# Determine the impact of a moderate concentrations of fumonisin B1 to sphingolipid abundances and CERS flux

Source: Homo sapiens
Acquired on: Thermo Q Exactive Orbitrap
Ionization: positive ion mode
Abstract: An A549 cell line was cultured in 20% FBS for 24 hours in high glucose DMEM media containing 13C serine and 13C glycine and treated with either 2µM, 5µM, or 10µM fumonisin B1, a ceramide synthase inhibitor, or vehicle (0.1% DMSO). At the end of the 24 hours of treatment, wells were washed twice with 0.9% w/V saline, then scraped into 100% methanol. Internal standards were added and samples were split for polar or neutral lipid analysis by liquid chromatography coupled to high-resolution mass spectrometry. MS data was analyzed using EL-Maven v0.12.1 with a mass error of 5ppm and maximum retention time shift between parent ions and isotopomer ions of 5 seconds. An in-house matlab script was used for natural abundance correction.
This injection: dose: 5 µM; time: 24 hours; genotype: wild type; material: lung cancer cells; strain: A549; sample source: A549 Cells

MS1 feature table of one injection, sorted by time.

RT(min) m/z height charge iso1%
13.34 1447.403 1.7e5 - -
13.35 683.502 1.7e5 - -
13.36 565.520 3.9e5 1 56
13.37 1446.403 2.7e5 - -
13.38 950.810 1.3e6 - -
13.38 914.663 3.4e5 1 58
13.38 600.557 2.9e5 1 44
13.38 828.641 2.8e5 - -
13.38 605.513 2.2e5 - -
13.39 952.835 1.1e6 - -
13.39 953.758 7.3e5 1 62
13.39 890.663 6.7e5 1 53
13.39 830.712 5.7e5 - -
13.40 1000.825 2.5e5 - -
13.41 870.740 1.8e5 - -
13.41 830.666 7.4e5 1 43
13.41 953.838 7.3e5 - -
13.41 802.572 1.9e5 1 47
13.42 646.614 9.3e5 1 43
13.42 780.589 6.5e5 1 45
13.42 664.625 4.0e5 1 60
13.42 686.606 3.2e5 1 56
13.44 689.591 1.6e5 - -
13.44 838.670 1.6e5 - -
13.45 615.581 1.4e6 1 44
13.45 776.654 8.2e5 1 52
13.45 972.803 6.5e5 1 72
13.45 310.311 2.6e5 - -
13.45 693.544 1.7e5 1 59
13.46 951.813 3.3e5 - -
13.46 717.713 2.2e5 - -
13.46 940.678 1.7e5 1 61
13.47 692.656 2.6e5 1 51
13.47 815.639 2.0e5 - -
13.47 734.739 2.0e5 - -
13.48 647.574 1.5e6 - -
13.48 918.696 1.3e6 1 54
13.48 822.636 1.8e5 - -
13.48 794.688 1.7e6 1 68
13.48 800.654 1.2e6 - -
13.48 634.641 1.1e6 1 38
13.48 772.275 9.5e5 1 50
13.48 652.652 2.0e5 - -
13.48 852.660 2.0e5 - -
13.49 632.634 7.3e5 1 55
13.49 1450.258 2.7e5 - -
13.49 371.358 2.1e5 - -
13.50 591.535 5.2e5 1 46
13.50 635.553 5.2e5 - -
13.50 626.573 5.1e5 1 42
13.50 1245.174 4.8e5 1 74
13.50 954.840 2.9e5 - -
13.50 1262.150 2.8e5 - -
13.50 343.315 2.4e5 - -
13.50 694.518 1.9e5 - -
13.50 1256.189 1.6e5 - -
13.51 642.619 1.9e6 1 50
13.51 652.533 1.2e6 1 39
13.51 1250.130 1.2e6 1 76
13.51 630.598 9.4e5 - -
13.51 614.577 7.9e5 - -
13.51 801.658 6.6e5 - -
13.51 1460.329 4.4e5 1 98
13.51 1300.146 3.9e5 1 86
13.51 760.623 3.4e5 1 59
13.51 643.604 2.1e5 - -
13.52 646.582 1.9e6 1 36
13.52 595.560 9.3e5 - -
13.52 784.623 7.3e5 - -
13.52 394.337 6.9e5 1 27
13.52 680.613 4.5e5 - -
13.52 1455.373 4.2e5 1 82
13.52 1399.309 2.8e5 1 81
13.52 916.740 2.5e5 1 67
13.52 1267.205 2.4e5 1 83
13.52 1257.193 2.3e5 - -
13.52 331.314 2.0e5 - -
13.52 806.605 1.9e5 - -
13.53 856.681 1.1e6 1 55
13.53 966.756 1.0e6 1 84
13.53 702.549 6.9e5 1 49
13.53 1261.145 3.2e5 - -
13.53 629.551 3.0e5 1 50
13.53 731.653 2.2e5 - -
13.53 1451.257 2.2e5 - -
13.53 685.569 2.0e5 - -
13.53 1008.895 1.9e5 - -
13.53 940.834 1.8e5 - -
13.53 550.629 1.7e5 - -
13.53 832.717 1.7e5 - -
13.54 805.708 1.3e6 1 45
13.54 840.720 5.1e5 - -
13.54 838.714 4.2e5 - -
13.54 862.703 3.2e5 - -
13.54 1404.265 3.0e5 1 108
13.54 874.669 2.7e5 - -
13.54 860.695 2.5e5 1 74
13.54 937.806 2.4e5 - -
13.54 822.709 2.4e5 - -
13.54 929.759 1.7e5 - -
